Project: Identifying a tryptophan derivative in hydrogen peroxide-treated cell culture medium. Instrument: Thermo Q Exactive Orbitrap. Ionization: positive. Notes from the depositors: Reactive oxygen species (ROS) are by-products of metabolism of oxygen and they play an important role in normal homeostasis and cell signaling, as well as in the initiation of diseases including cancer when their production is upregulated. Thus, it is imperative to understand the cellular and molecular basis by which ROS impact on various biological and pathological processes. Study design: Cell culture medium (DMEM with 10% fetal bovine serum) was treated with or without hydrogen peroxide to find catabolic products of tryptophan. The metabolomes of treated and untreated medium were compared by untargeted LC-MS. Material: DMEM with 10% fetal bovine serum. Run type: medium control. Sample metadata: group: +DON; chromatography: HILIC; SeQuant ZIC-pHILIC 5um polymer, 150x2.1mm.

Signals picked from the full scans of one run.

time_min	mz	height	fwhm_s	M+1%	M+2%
11.89	630.0701	3.4e4	13	-	-
11.89	415.0170	2.7e4	11	-	-
11.89	96.0449	2.3e4	33	-	-
11.89	164.9718	2.3e4	22	-	-
11.92	159.0762	2.2e5	9	-	-
11.92	158.1285	4.6e4	25	-	-
11.92	237.9955	3.5e4	11	-	-
11.94	112.0509	4.2e4	43	-	-
11.94	260.0521	3.4e4	12	-	-
11.94	324.0581	3.2e4	14	-	-
11.94	358.1210	2.8e4	12	-	-
11.98	102.1282	8.1e4	43	-	-
12.01	118.0864	8.4e4	156	-	-
12.01	381.0784	5.3e4	18	-	-
12.01	615.1535	3.2e4	12	-	-
12.01	120.1021	2.2e4	24	-	-
12.03	360.1489	1.9e5	12	13	-
12.03	246.1553	1.1e5	14	8	-
12.03	406.1882	5.4e4	79	43	-
12.03	236.0720	3.3e4	96	-	-
12.03	576.1922	2.7e4	14	-	-
12.05	124.0413	1.1e5	23	-	-
12.05	400.1402	6.7e4	23	-	-
12.05	145.0144	2.6e4	18	-	-
12.05	171.0050	2.4e4	14	-	-
12.05	150.0339	2.3e4	19	-	-
12.05	192.9870	2.1e4	13	-	-
12.08	157.0799	2.8e5	56	-	-
12.08	196.0392	2.5e5	15	-	-
12.08	160.1805	3.1e4	93	-	-
12.08	156.5925	2.7e4	15	-	-
12.08	214.9684	2.4e4	11	-	-
12.10	146.0269	5.8e4	14	-	-
12.10	166.9798	3.7e4	132	-	-
12.10	144.9500	3.1e4	45	-	-
12.10	191.0659	2.3e4	14	-	-
12.12	218.1494	1.1e5	13	9	-
12.12	184.0276	1.1e5	10	-	-
12.12	231.0968	9.8e4	14	9	-
12.15	162.9842	1.1e5	156	-	-
12.15	72.0814	9.2e4	134	-	-
12.15	276.1656	2.2e4	14	-	-
12.17	89.1079	4.2e4	88	-	-
12.17	218.9357	2.1e4	58	-	-
12.26	275.1703	2.8e4	15	-	-
12.33	122.0966	2.9e4	73	-	-
12.35	120.9725	7.0e4	58	-	-
12.35	202.9210	4.9e4	57	-	-
12.35	197.0079	3.7e4	67	-	-
12.35	136.9498	2.3e4	50	-	-
12.35	396.9152	2.2e4	51	-	-
12.37	168.9457	2.6e4	54	-	-
12.37	92.0711	2.4e4	142	-	-
12.40	158.1537	2.7e5	81	6	-
12.40	124.0412	9.4e4	22	-	-
12.40	96.9578	5.4e4	60	-	-
12.40	164.9812	5.3e4	137	-	-
12.40	144.9275	4.0e4	58	-	-
12.40	400.8865	2.5e4	58	-	-
12.40	135.1168	2.2e4	43	-	-
12.42	145.9853	8.0e4	766	-	-
12.44	186.9436	4.7e4	60	-	-
12.44	184.0284	3.9e4	29	-	-
12.47	162.9289	5.1e4	58	-	-
12.47	263.0122	4.4e4	17	-	-
12.47	144.9504	3.0e4	18	-	-
12.47	299.1091	2.5e4	131	-	-
12.47	271.0264	2.4e4	17	-	-
12.47	289.1608	2.2e4	15	-	-
12.49	245.0375	1.9e5	15	-	-
12.49	241.0304	1.6e5	15	-	-
12.49	338.0753	9.8e4	15	10	-
12.49	262.1501	7.1e4	15	11	-
12.49	267.0193	5.2e4	17	-	-
12.51	249.0445	6.1e4	15	-	-
12.56	165.1271	3.2e4	7	-	-
12.56	379.0365	2.9e4	12	-	-
12.56	184.1193	2.5e4	6	-	-
12.56	156.1127	2.5e4	7	-	-
12.56	243.0259	2.3e4	29	-	-
12.56	145.0144	2.2e4	10	-	-
12.58	142.0263	7.5e4	29	-	-
12.58	164.0081	2.6e4	27	-	-
12.58	106.0666	2.3e4	12	-	-
12.61	176.0914	1.3e5	22	8	-
12.61	357.0546	7.7e4	12	14	-
12.61	234.1441	2.9e4	14	-	-
12.61	261.1549	2.4e4	11	-	-
12.65	309.1646	1.6e5	15	-	-
12.65	293.0832	1.2e5	12	9	-
12.65	331.1465	4.7e4	15	-	-
12.65	165.1258	3.8e4	25	-	-
12.65	156.1116	3.0e4	35	-	-
12.67	88.0762	2.3e5	36	-	-
12.67	317.1789	5.3e4	15	-	-
12.70	78.9563	2.4e4	61	-	-
12.74	107.0900	6.8e4	20	-	-
12.74	145.0133	3.1e4	35	-	-
12.74	275.1703	2.2e4	14	-	-
12.77	101.1078	5.1e4	23	-	-
12.77	203.9550	4.9e4	57	-	-
12.77	121.9580	2.9e4	142	-	-
12.77	278.9023	2.3e4	54	-	-
12.79	122.0065	1.1e5	61	11	11
12.81	137.9838	1.2e5	61	-	-
12.81	193.0942	4.8e4	98	-	-
12.81	278.9940	2.2e4	60	-	-
12.84	232.1398	1.3e5	17	10	-
12.84	213.0727	2.2e4	74	-	-
12.86	212.1519	4.4e4	7	-	-
12.86	165.1270	3.0e4	7	-	-
12.86	315.1290	2.3e4	11	-	-
12.89	141.0507	2.6e5	157	3	-
12.91	124.0412	8.1e4	20	-	-
13.01	204.1337	4.2e4	13	-	-
13.01	165.0501	2.6e4	23	-	-
13.03	212.0399	5.5e4	19	-	-
13.03	105.0427	3.8e4	138	-	-
13.03	262.1500	2.6e4	14	-	-
13.03	247.1393	2.3e4	13	-	-
13.05	405.0084	1.5e5	13	16	8
13.05	589.0434	9.0e4	13	23	13
13.05	124.0870	6.5e4	199	-	-
13.05	304.1605	3.4e4	26	-	-
13.05	611.0254	3.1e4	13	-	-
13.05	279.6851	2.7e4	21	34	-
13.08	587.0978	1.1e5	11	15	-
13.08	422.0349	8.3e4	11	12	-
13.08	276.1545	6.7e4	14	15	-
13.08	243.0318	5.7e4	14	-	-
13.08	408.0184	5.5e4	11	-	-
13.08	212.0377	5.4e4	21	-	-
13.08	425.0450	3.0e4	11	-	-
13.08	592.0537	3.0e4	14	-	-
13.08	399.0801	2.6e4	9	-	-
13.08	268.1026	2.5e4	30	-	-
13.08	358.0199	2.4e4	14	-	-
13.08	489.1324	2.3e4	16	-	-
13.08	383.1029	2.1e4	10	-	-
13.10	198.0967	1.6e5	10	7	-
13.10	383.1148	1.1e5	13	13	-
13.10	244.0660	9.1e4	13	-	-
13.10	301.0696	5.8e4	16	-	-
13.10	281.0290	4.6e4	14	-	-
13.10	219.0258	4.0e4	14	-	-
13.10	285.0921	3.8e4	14	-	-
13.10	259.0092	2.7e4	14	-	-
13.10	322.9978	2.4e4	16	-	-
13.13	212.1499	5.9e4	9	-	-
13.13	260.0432	5.9e4	14	-	-
13.13	300.0356	3.3e4	13	-	-
13.13	261.1201	3.0e4	40	-	-
13.15	323.0103	4.1e4	14	-	-
13.15	301.0159	3.2e4	14	-	-
13.19	212.1514	6.2e4	4	-	-
13.19	145.0140	2.7e4	4	-	-
13.22	291.1290	3.3e4	12	-	-
13.22	191.0658	3.2e4	12	-	-
13.24	295.1426	2.5e4	11	-	-
13.26	98.0717	2.4e4	240	-	-
13.29	242.9065	2.6e4	50	-	-
13.29	242.9983	2.4e4	46	-	-
13.31	223.9539	3.3e4	49	-	-
13.31	239.9313	2.9e4	47	-	-
13.33	203.0061	1.6e5	51	9	-
13.33	300.8908	4.2e4	46	-	-
13.33	297.9155	2.7e4	42	-	-
13.36	217.9495	7.3e4	49	-	-
13.36	346.1756	4.9e4	14	-	-
13.36	441.1444	2.9e4	13	-	-
13.36	260.0098	2.6e4	54	-	-
13.38	212.1510	5.5e4	13	-	-
13.38	175.1186	2.2e4	17	-	-
13.41	218.9836	1.1e5	54	-	-
13.41	124.0411	6.8e4	6	-	-
13.43	212.0396	5.3e4	6	-	-
13.43	283.0180	4.8e4	14	-	-
13.43	299.1682	2.8e4	14	-	-
13.43	144.9509	2.3e4	9	-	-
13.45	295.1491	2.7e5	14	10	-
13.45	291.1540	1.0e5	11	10	-
13.45	430.1043	8.8e4	15	-	-
13.45	454.0927	7.5e4	14	-	-
13.45	449.0760	4.6e4	12	-	-
13.45	278.0626	4.3e4	14	-	-
13.45	261.0361	3.4e4	13	-	-
13.45	225.0151	3.4e4	12	-	-
13.48	427.0942	2.0e5	14	9	13
13.48	428.0907	1.1e5	12	-	-
13.48	431.1009	9.0e4	14	-	-
13.48	458.0996	5.9e4	12	-	-
13.48	277.1020	4.5e4	11	-	-
13.48	520.2524	3.9e4	12	23	-
13.48	243.0256	2.4e4	12	-	-
13.50	161.1281	3.3e4	43	-	-
13.52	442.1459	8.4e4	17	20	-
13.54	370.0726	3.2e4	14	-	-
13.54	464.1279	2.7e4	15	-	-
13.54	135.1167	2.6e4	30	-	-
13.54	429.0888	2.2e4	12	-	-
13.57	375.0895	2.2e4	12	-	-
13.64	240.9242	2.8e4	46	-	-
13.64	300.9826	2.5e4	47	-	-
13.64	183.9742	2.2e4	46	-	-
13.66	164.9298	7.4e4	49	-	-
13.66	262.9059	4.2e4	46	-	-
13.73	220.9247	1.0e5	54	-	-
13.73	201.9721	4.7e4	51	-	-
13.73	263.0864	3.8e4	14	-	-
13.75	280.9829	2.8e4	51	-	-
13.75	142.0516	2.3e4	156	-	-
13.78	276.9198	3.0e4	66	-	-
13.78	296.9605	2.2e4	49	-	-
13.80	124.0412	7.7e4	19	-	-
13.80	254.9378	3.6e4	130	-	-
13.82	313.1245	2.6e4	22	-	-
13.82	145.0142	2.5e4	12	-	-
13.84	295.1141	7.8e4	22	-	-
13.89	293.1073	2.2e4	21	-	-
13.91	345.0966	3.1e4	14	-	-
13.94	198.9429	1.1e5	79	-	-
13.94	148.0602	6.6e4	55	-	-
13.94	157.0282	2.6e4	112	-	-
13.96	262.8963	2.9e4	24	-	-
13.98	242.6411	1.8e5	18	20	-
13.98	164.9203	6.2e4	39	-	-
13.98	106.0502	4.3e4	67	-	-
13.98	194.1170	3.0e4	105	-	-
14.00	318.8917	3.5e4	39	-	-
14.00	300.9730	2.8e4	37	-	-
14.08	212.0392	1.0e5	15	-	-
14.08	124.0412	8.5e4	17	-	-
14.10	215.0938	2.1e4	47	-	-
14.12	277.1022	6.4e4	11	-	-
14.12	211.9256	2.5e4	18	-	-
14.12	212.2620	2.3e4	19	-	-
14.15	614.1552	2.3e5	14	61	19
14.15	621.1852	2.2e5	14	30	-
14.15	262.0498	2.0e5	40	5	4
14.15	618.1751	1.4e5	14	-	-
14.15	312.6006	1.3e5	14	-	-
14.15	613.1582	1.2e5	14	-	-
14.15	619.1786	1.0e5	14	-	-
14.15	313.0965	9.3e4	15	-	-
14.15	308.5785	8.0e4	15	-	-
14.15	721.1590	2.4e4	16	-	-
14.15	617.1715	2.2e4	14	-	-
14.17	620.1824	7.2e4	14	-	-
14.17	645.1738	3.3e4	14	-	-
14.19	310.5938	2.4e5	14	-	-
14.19	309.0889	6.6e4	17	-	-
14.21	212.1498	1.1e5	8	8	-
14.21	309.0771	2.5e4	17	-	-
14.24	212.0375	9.3e4	30	9	-
14.26	310.5885	2.6e4	19	-	-
14.26	282.0831	2.2e4	12	-	-
14.28	263.0864	5.7e4	15	-	-
14.28	566.1703	3.1e4	15	-	-
14.30	283.5882	1.2e5	12	-	-
14.30	281.0799	9.0e4	12	38	-
14.30	278.5716	5.7e4	11	-	-
14.30	282.5849	5.1e4	14	34	-
14.30	249.0709	3.5e4	11	-	-
14.30	340.0268	2.3e4	44	-	-
14.30	280.0766	2.1e4	11	51	-
14.33	279.0698	6.0e4	12	37	-
14.33	561.1531	2.7e4	14	-	-
14.37	224.9783	5.4e4	37	-	-
14.40	240.9558	4.0e4	35	-	-
14.42	316.9504	2.8e4	36	-	-
14.42	379.8956	2.5e4	12	-	-
14.44	176.9611	2.4e5	97	-	-
14.44	239.1382	1.0e5	755	-	-
14.44	212.1511	7.9e4	20	-	-
14.44	183.9647	6.5e4	16	-	-
14.44	467.1874	3.3e4	61	-	-
14.44	193.9875	3.0e4	41	-	-
14.44	625.0061	2.7e4	40	43	-
14.44	145.0134	2.7e4	32	-	-
14.44	374.9404	2.4e4	10	-	-
14.47	137.9829	2.1e5	19	-	-
14.47	372.9251	2.7e4	21	-	-
14.47	116.0109	2.6e4	25	-	-
14.47	333.9673	2.4e4	22	-	-
14.47	236.9844	2.1e4	25	-	-
14.49	104.0874	4.2e4	5	-	-
14.53	391.9572	3.3e4	17	-	-
14.53	235.9496	2.7e4	20	-	-
14.53	221.0068	2.7e4	23	-	-
14.53	135.0233	2.3e4	13	-	-
14.55	260.0003	1.7e5	29	6	-
14.55	252.9761	1.5e5	19	-	-
14.55	244.0228	1.3e5	35	-	-
14.55	363.0141	1.3e5	10	-	-
14.55	202.9963	9.6e4	33	-	-
14.55	218.9739	9.2e4	35	-	-
14.55	593.0020	8.2e4	9	-	-
14.55	478.0081	7.3e4	10	-	-
14.55	367.9697	6.1e4	16	-	-
14.55	707.9956	5.3e4	10	-	-
14.55	230.9942	4.7e4	13	-	-
14.55	366.9082	4.4e4	17	-	-
14.55	465.9246	4.4e4	14	17	29
14.55	482.9635	4.1e4	14	-	-
14.55	597.9576	3.8e4	14	-	-
14.55	481.9021	3.6e4	14	-	-
14.55	250.0164	3.4e4	12	-	-
14.55	365.0099	2.2e4	8	-	-
14.55	350.9307	2.2e4	17	-	-
14.55	822.9888	2.2e4	8	-	-
14.58	292.9409	7.8e4	20	-	-
14.58	712.9508	2.9e4	12	-	-
14.58	290.0712	2.6e4	20	-	-
14.60	292.9809	2.7e4	10	-	-
14.60	470.8797	2.6e4	17	-	-
14.60	319.0954	2.5e4	131	-	-
14.62	104.1273	1.2e5	8	-	-
14.62	310.0074	9.5e4	10	-	-
14.62	75.1003	8.9e4	29	-	-
14.62	74.0854	3.8e4	26	-	-
14.62	144.9502	2.7e4	47	-	-
14.62	487.9192	2.3e4	17	-	-
14.66	276.9635	5.8e4	21	-	-
14.66	318.1113	2.4e4	44	-	-
14.66	104.1836	2.3e4	9	-	-
14.68	257.9314	7.9e4	25	-	-
14.68	105.1296	3.0e4	13	-	-
14.68	396.9127	2.3e4	22	-	-
14.70	338.9227	2.8e4	12	-	-
14.70	158.9119	2.1e4	21	-	-
14.73	262.8868	1.3e5	16	-	-
14.73	188.1148	1.0e5	13	16	-
14.73	74.1084	3.8e4	12	-	-
14.73	297.8963	3.4e4	13	-	-
14.73	205.1539	3.2e4	17	-	-
14.73	278.8608	2.8e4	17	-	-
14.73	240.9049	2.4e4	32	-	-
14.73	379.8957	2.3e4	20	-	-
14.73	382.8355	2.3e4	16	-	-
14.73	116.1072	2.1e4	28	-	-
14.75	198.9428	8.4e4	75	-	-
14.77	105.1042	1.2e5	21	7	-
14.77	224.9783	7.9e4	75	14	-
14.77	240.9557	6.5e4	38	-	-
14.77	106.0500	4.3e4	27	-	-
14.77	300.9727	3.2e4	17	-	-
14.77	297.9060	2.8e4	41	-	-
14.79	212.0387	6.6e4	21	-	-
14.79	148.0601	5.4e4	46	-	-
14.79	318.8916	3.7e4	38	-	-
14.79	239.9218	3.5e4	246	-	-
14.79	316.9504	2.9e4	40	-	-
14.79	276.9198	2.4e4	64	-	-
14.81	104.0491	1.4e5	14	-	-
14.81	104.1647	1.4e5	16	6	-
14.81	106.1114	1.0e5	17	-	-
14.81	120.0656	9.5e4	60	-	-
14.81	338.3405	3.2e4	222	-	-
14.81	74.0856	2.7e4	10	-	-
14.84	110.0716	8.7e4	95	-	-
14.84	218.9835	8.1e4	191	-	-
14.84	105.0908	3.8e4	21	-	-
14.86	262.8964	3.3e4	69	-	-
14.86	104.0686	2.7e4	9	-	-
14.90	260.1959	5.8e4	16	-	-
14.90	118.0793	5.7e4	75	-	-
14.90	90.0555	4.0e4	111	-	-
14.90	144.1129	2.9e4	23	-	-
14.97	176.9611	1.2e5	74	-	-
14.97	203.0060	1.0e5	181	-	-
14.97	164.9202	8.8e4	229	-	-
14.97	89.0715	3.3e4	34	-	-
14.97	153.0768	2.9e4	49	-	-
15.02	104.0888	2.2e4	11	-	-
15.09	102.1030	3.2e4	21	-	-
15.09	105.0427	3.0e4	240	-	-
15.25	142.9479	1.5e5	187	-	-
15.27	122.0714	7.1e4	40	-	-
15.27	144.0476	2.1e4	39	-	-
15.32	145.0132	2.7e4	47	-	-
15.34	261.1200	2.6e4	150	-	-
15.41	92.0711	3.0e4	65	-	-
15.43	311.0911	7.3e4	12	-	-
15.43	306.0744	2.2e4	14	-	-
15.46	239.9312	3.0e4	240	-	-
15.48	144.9509	2.1e4	31	-	-
15.57	217.9495	5.9e4	240	-	-
15.57	365.6777	4.1e4	19	48	-
15.59	212.1498	4.4e4	14	-	-
15.59	134.1175	3.3e4	25	-	-
15.64	220.9247	6.3e4	191	-	-
15.83	313.1068	5.8e4	14	-	-
15.83	308.0901	2.6e4	12	-	-
15.85	273.1547	3.3e4	24	-	-
15.85	598.0670	2.2e4	14	-	-
15.87	175.1437	4.4e4	18	-	-
15.94	212.1506	4.5e4	24	-	-
15.94	201.9721	3.9e4	212	-	-
15.94	145.0135	2.6e4	40	-	-
16.01	223.9443	3.4e4	245	-	-
